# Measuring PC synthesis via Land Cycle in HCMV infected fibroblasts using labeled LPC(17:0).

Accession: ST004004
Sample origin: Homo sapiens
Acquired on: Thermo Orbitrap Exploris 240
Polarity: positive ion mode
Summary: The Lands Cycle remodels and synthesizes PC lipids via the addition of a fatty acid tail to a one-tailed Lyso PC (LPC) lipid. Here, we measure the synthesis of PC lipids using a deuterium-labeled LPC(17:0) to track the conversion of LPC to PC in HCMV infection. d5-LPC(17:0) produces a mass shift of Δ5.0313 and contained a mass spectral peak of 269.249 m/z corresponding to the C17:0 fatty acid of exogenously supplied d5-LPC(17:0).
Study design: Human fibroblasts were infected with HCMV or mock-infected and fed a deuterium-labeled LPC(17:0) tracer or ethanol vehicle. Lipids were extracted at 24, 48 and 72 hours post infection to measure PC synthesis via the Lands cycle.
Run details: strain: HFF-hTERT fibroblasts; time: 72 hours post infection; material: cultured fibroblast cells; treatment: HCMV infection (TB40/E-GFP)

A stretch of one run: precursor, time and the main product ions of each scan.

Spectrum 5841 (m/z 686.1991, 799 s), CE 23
x=76.007 int=7, x=93.074 int=7, x=202.078 int=32, x=221.085 int=20, x=223.081 int=8, x=225.043 int=10, x=239.095 int=12, x=341.018 int=12, x=343.016 int=11, x=355.070 int=34, x=356.070 int=16, x=357.068 int=42, x=359.029 int=12, x=360.029 int=17, x=361.026 int=22, x=386.057 int=7, x=429.089 int=46, x=430.090 int=35, x=431.087 int=100, x=460.491 int=8, x=502.346 int=7, x=686.199 int=19

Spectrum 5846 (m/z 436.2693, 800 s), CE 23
x=78.949 int=16, x=114.873 int=17, x=118.943 int=16, x=190.041 int=15, x=202.078 int=100, x=212.016 int=18, x=228.967 int=29, x=236.878 int=14, x=418.900 int=19, x=426.441 int=16

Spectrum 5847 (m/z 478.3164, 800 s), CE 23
x=72.876 int=13, x=88.965 int=13, x=202.078 int=100, x=228.956 int=14, x=228.969 int=25

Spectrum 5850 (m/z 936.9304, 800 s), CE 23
x=102.128 int=100, x=202.078 int=3

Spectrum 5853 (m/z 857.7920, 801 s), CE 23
x=202.078 int=1, x=565.554 int=1, x=857.792 int=100

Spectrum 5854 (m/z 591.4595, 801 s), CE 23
x=401.669 int=1, x=591.458 int=100

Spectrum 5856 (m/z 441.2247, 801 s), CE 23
x=441.224 int=100, x=441.298 int=6

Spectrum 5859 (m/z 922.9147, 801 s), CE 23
x=97.976 int=19, x=102.128 int=100, x=202.089 int=46, x=228.971 int=47, x=375.395 int=21

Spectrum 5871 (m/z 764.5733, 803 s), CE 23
x=85.101 int=4, x=102.128 int=100, x=105.955 int=2, x=122.109 int=3, x=165.012 int=3, x=172.995 int=3, x=184.074 int=7, x=289.305 int=3, x=295.155 int=3, x=344.732 int=3, x=469.777 int=3, x=491.373 int=4, x=491.916 int=3, x=551.327 int=3, x=559.929 int=3, x=566.958 int=2, x=607.391 int=12, x=663.453 int=25

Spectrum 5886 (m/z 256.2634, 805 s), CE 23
x=256.263 int=100

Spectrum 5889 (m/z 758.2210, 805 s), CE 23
x=120.126 int=5, x=149.045 int=10, x=184.074 int=14, x=202.089 int=8, x=221.084 int=22, x=225.043 int=11, x=228.967 int=14, x=239.095 int=15, x=281.051 int=48, x=295.103 int=12, x=299.062 int=100, x=299.082 int=8, x=341.019 int=13, x=355.070 int=48, x=359.028 int=40, x=374.755 int=5, x=415.037 int=40, x=429.088 int=67, x=493.696 int=6, x=503.108 int=60, x=616.718 int=6, x=758.224 int=8

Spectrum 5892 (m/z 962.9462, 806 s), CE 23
x=102.128 int=100, x=579.528 int=2, x=661.608 int=2, x=662.616 int=4, x=663.618 int=4

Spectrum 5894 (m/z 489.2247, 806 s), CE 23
x=88.979 int=1, x=202.089 int=1, x=217.126 int=1, x=228.961 int=1, x=228.973 int=1, x=240.120 int=1, x=316.753 int=1, x=342.998 int=1, x=377.188 int=2, x=387.665 int=1, x=433.250 int=2, x=469.352 int=1, x=489.225 int=100

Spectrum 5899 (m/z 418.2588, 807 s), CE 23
x=228.963 int=100, x=255.715 int=50, x=369.365 int=52, x=373.149 int=58, x=418.259 int=80

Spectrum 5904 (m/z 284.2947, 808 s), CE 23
x=284.294 int=100

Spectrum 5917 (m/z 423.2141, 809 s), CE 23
x=89.060 int=2, x=103.081 int=1, x=228.959 int=1, x=228.971 int=2, x=229.845 int=1, x=423.214 int=100

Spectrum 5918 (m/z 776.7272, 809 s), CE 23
x=184.073 int=100, x=202.089 int=55, x=228.967 int=66, x=591.536 int=60

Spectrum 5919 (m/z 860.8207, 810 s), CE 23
x=102.128 int=100, x=119.004 int=28, x=188.052 int=28, x=202.089 int=55, x=228.967 int=52, x=382.677 int=28, x=383.687 int=26

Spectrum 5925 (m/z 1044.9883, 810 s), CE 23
x=168.929 int=52, x=170.971 int=51, x=177.986 int=53, x=202.089 int=100, x=228.960 int=60, x=230.778 int=53, x=271.985 int=48, x=276.886 int=47, x=383.124 int=52, x=383.232 int=46, x=812.690 int=52

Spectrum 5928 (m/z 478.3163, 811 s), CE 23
x=61.936 int=47, x=63.046 int=67, x=72.917 int=44, x=76.934 int=42, x=80.008 int=45, x=97.857 int=42, x=119.996 int=46, x=131.051 int=48, x=224.012 int=52, x=228.973 int=100

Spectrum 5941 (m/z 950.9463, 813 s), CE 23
x=102.128 int=100, x=202.089 int=3, x=228.966 int=4, x=663.613 int=2, x=862.966 int=2

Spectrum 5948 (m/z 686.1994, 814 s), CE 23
x=113.114 int=6, x=199.203 int=6, x=221.084 int=14, x=238.101 int=7, x=299.061 int=9, x=341.017 int=7, x=343.016 int=9, x=355.070 int=29, x=356.070 int=17, x=357.068 int=20, x=359.029 int=24, x=360.028 int=14, x=361.025 int=28, x=389.177 int=6, x=429.089 int=37, x=430.089 int=33, x=431.086 int=100, x=491.053 int=7, x=628.349 int=7, x=686.200 int=15

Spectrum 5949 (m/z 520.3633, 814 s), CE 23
x=76.874 int=60, x=87.976 int=59, x=202.089 int=100, x=203.803 int=53, x=210.854 int=57, x=228.961 int=87, x=238.276 int=59

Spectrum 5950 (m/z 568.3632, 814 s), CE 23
x=62.068 int=18, x=81.044 int=24, x=175.108 int=16, x=202.078 int=100, x=239.738 int=18, x=272.050 int=18, x=393.026 int=18, x=468.831 int=21, x=483.271 int=72

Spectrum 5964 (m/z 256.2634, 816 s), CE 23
x=256.263 int=100

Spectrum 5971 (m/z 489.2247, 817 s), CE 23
x=88.978 int=1, x=228.959 int=1, x=228.972 int=1, x=377.189 int=2, x=400.987 int=1, x=409.920 int=1, x=433.251 int=1, x=489.225 int=100

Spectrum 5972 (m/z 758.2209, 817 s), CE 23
x=149.045 int=11, x=167.055 int=8, x=184.074 int=12, x=221.084 int=27, x=225.044 int=13, x=239.095 int=18, x=281.051 int=50, x=295.105 int=8, x=299.061 int=100, x=338.698 int=4, x=341.019 int=13, x=341.110 int=5, x=355.069 int=52, x=359.028 int=32, x=369.122 int=5, x=415.037 int=52, x=429.089 int=64, x=478.047 int=4, x=479.663 int=4, x=503.107 int=62, x=727.598 int=4, x=758.221 int=11

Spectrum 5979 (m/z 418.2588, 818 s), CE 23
x=61.928 int=40, x=109.943 int=41, x=123.924 int=38, x=148.810 int=36, x=149.947 int=38, x=159.191 int=38, x=180.890 int=44, x=228.962 int=100, x=237.987 int=37, x=253.974 int=37, x=404.344 int=44

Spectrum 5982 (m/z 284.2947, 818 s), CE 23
x=284.294 int=100

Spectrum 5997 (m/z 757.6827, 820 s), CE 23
x=149.045 int=1, x=221.085 int=1, x=225.042 int=1, x=228.970 int=1, x=239.095 int=1, x=281.051 int=3, x=299.062 int=6, x=341.018 int=1, x=355.069 int=3, x=359.027 int=3, x=369.352 int=2, x=389.339 int=17, x=415.037 int=3, x=429.089 int=5, x=475.005 int=1, x=503.107 int=4, x=757.682 int=100

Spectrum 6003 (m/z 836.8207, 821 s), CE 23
x=102.128 int=100, x=154.884 int=30, x=196.833 int=39, x=202.089 int=68, x=225.161 int=43, x=228.964 int=77, x=254.785 int=33, x=274.820 int=36, x=330.998 int=37, x=340.059 int=38, x=357.068 int=41, x=418.502 int=33, x=552.457 int=34, x=559.958 int=36, x=563.502 int=42, x=607.912 int=37

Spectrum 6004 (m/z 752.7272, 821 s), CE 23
x=88.112 int=56, x=184.074 int=100, x=202.089 int=90, x=209.117 int=48, x=283.194 int=42, x=503.075 int=47, x=516.830 int=41, x=567.294 int=49, x=624.438 int=44

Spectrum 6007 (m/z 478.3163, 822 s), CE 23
x=57.958 int=58, x=215.247 int=57, x=227.225 int=55, x=228.964 int=100, x=398.657 int=59

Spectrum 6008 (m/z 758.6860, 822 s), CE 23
x=149.045 int=3, x=167.055 int=1, x=184.074 int=3, x=221.085 int=5, x=228.969 int=2, x=239.095 int=3, x=281.051 int=9, x=299.061 int=19, x=300.062 int=4, x=341.018 int=3, x=355.070 int=9, x=359.028 int=8, x=369.121 int=1, x=389.339 int=8, x=390.342 int=7, x=415.036 int=8, x=416.038 int=2, x=429.089 int=14, x=430.089 int=3, x=503.107 int=9, x=504.107 int=5, x=758.685 int=100

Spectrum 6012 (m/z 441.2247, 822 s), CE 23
x=228.965 int=1, x=441.224 int=100

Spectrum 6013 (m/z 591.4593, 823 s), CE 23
x=228.963 int=1, x=591.458 int=100

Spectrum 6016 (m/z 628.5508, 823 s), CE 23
x=138.930 int=84, x=162.100 int=99, x=254.087 int=100, x=362.929 int=92, x=477.125 int=100

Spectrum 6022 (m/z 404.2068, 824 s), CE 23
x=63.941 int=100, x=88.013 int=83, x=94.987 int=97, x=149.844 int=90, x=276.701 int=100

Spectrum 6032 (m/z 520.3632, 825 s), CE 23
x=74.288 int=97, x=76.281 int=89, x=77.479 int=95, x=87.378 int=90, x=91.303 int=100, x=96.048 int=88, x=128.335 int=94, x=196.745 int=92, x=246.678 int=86, x=383.731 int=93

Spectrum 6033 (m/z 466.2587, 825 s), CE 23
x=111.036 int=49, x=202.089 int=100, x=228.970 int=72, x=381.168 int=71

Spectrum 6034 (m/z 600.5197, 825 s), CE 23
x=89.060 int=85, x=131.000 int=92, x=235.247 int=77, x=244.834 int=79, x=246.931 int=76, x=331.273 int=100, x=532.720 int=91

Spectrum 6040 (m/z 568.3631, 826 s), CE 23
x=103.953 int=26, x=107.967 int=33, x=308.354 int=26, x=439.170 int=28, x=483.272 int=100

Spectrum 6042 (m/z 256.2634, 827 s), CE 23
x=256.263 int=100

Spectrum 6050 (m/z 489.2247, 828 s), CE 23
x=228.966 int=1, x=282.776 int=1, x=296.676 int=1, x=377.189 int=2, x=414.478 int=1, x=418.995 int=1, x=422.901 int=1, x=433.216 int=1, x=433.252 int=2, x=489.225 int=100

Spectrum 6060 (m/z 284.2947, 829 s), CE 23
x=284.294 int=100

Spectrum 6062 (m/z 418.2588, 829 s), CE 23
x=80.075 int=55, x=92.967 int=42, x=191.939 int=54, x=202.089 int=100, x=228.962 int=56, x=306.130 int=46, x=418.260 int=71

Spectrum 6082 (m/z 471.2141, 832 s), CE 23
x=108.895 int=2, x=138.089 int=2, x=139.981 int=2, x=202.077 int=11, x=203.082 int=3, x=237.134 int=3, x=322.276 int=2, x=405.321 int=3, x=471.214 int=100

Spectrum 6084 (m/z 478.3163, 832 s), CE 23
x=100.968 int=74, x=154.016 int=84, x=189.079 int=91, x=204.978 int=83, x=347.746 int=73, x=460.553 int=100

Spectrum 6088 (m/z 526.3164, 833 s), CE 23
x=89.060 int=20, x=107.967 int=20, x=173.808 int=17, x=202.089 int=36, x=228.964 int=21, x=327.201 int=35, x=397.386 int=17, x=441.189 int=18, x=441.224 int=100

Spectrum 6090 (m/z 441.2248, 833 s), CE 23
x=228.970 int=1, x=441.224 int=100

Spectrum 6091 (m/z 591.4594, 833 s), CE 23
x=228.965 int=1, x=591.459 int=100

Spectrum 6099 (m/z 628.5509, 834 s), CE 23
x=77.990 int=41, x=105.906 int=50, x=110.117 int=43, x=144.052 int=45, x=179.966 int=41, x=202.089 int=82, x=228.968 int=100, x=290.134 int=39, x=305.353 int=39, x=415.258 int=61, x=440.083 int=46

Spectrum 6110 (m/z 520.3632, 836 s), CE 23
x=96.088 int=37, x=105.095 int=30, x=112.130 int=31, x=142.054 int=26, x=165.021 int=29, x=201.251 int=35, x=202.089 int=62, x=228.968 int=100, x=251.863 int=29, x=283.688 int=34, x=302.863 int=27, x=375.277 int=32, x=397.713 int=30

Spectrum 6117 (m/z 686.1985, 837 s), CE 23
x=165.794 int=7, x=221.086 int=11, x=225.042 int=9, x=239.095 int=15, x=299.062 int=11, x=327.109 int=7, x=341.020 int=8, x=355.069 int=34, x=356.072 int=30, x=357.068 int=32, x=359.028 int=20, x=360.030 int=16, x=361.027 int=28, x=429.088 int=57, x=430.089 int=53, x=431.087 int=100, x=686.203 int=14

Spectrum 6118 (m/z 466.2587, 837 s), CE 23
x=66.964 int=54, x=79.064 int=53, x=86.108 int=57, x=98.092 int=58, x=202.089 int=100, x=209.164 int=53, x=308.799 int=60, x=350.937 int=55, x=353.352 int=51

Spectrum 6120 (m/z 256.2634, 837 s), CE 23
x=256.263 int=100

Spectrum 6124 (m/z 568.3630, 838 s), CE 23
x=107.967 int=29, x=370.737 int=24, x=389.681 int=24, x=423.794 int=27, x=483.272 int=100

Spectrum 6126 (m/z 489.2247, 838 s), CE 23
x=55.051 int=1, x=202.089 int=1, x=261.297 int=1, x=274.014 int=1, x=287.776 int=1, x=376.217 int=1, x=377.188 int=1, x=400.986 int=1, x=418.997 int=1, x=433.251 int=2, x=489.225 int=100

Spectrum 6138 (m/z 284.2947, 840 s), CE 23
x=284.294 int=100

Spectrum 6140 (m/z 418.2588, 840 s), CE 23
x=202.089 int=100, x=228.960 int=83, x=228.973 int=78, x=230.289 int=44, x=248.955 int=47, x=366.998 int=47, x=384.400 int=49

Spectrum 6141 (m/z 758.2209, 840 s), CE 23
x=87.039 int=3, x=149.045 int=16, x=167.056 int=5, x=184.074 int=12, x=199.136 int=4, x=202.089 int=7, x=217.790 int=4, x=221.084 int=15, x=225.043 int=6, x=239.095 int=14, x=281.051 int=44, x=292.916 int=4, x=295.103 int=10, x=299.061 int=100, x=341.017 int=18, x=355.070 int=43, x=359.029 int=33, x=415.036 int=51, x=429.088 int=69, x=503.107 int=52, x=758.220 int=7

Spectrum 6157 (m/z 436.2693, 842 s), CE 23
x=81.876 int=82, x=84.013 int=100, x=145.096 int=70, x=228.962 int=89, x=378.968 int=86

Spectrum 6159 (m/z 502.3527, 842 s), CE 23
x=63.999 int=26, x=145.836 int=28, x=158.110 int=31, x=228.964 int=52, x=281.052 int=29, x=299.061 int=100, x=314.843 int=28, x=337.817 int=27, x=341.900 int=29, x=442.025 int=30, x=497.072 int=29, x=502.353 int=41
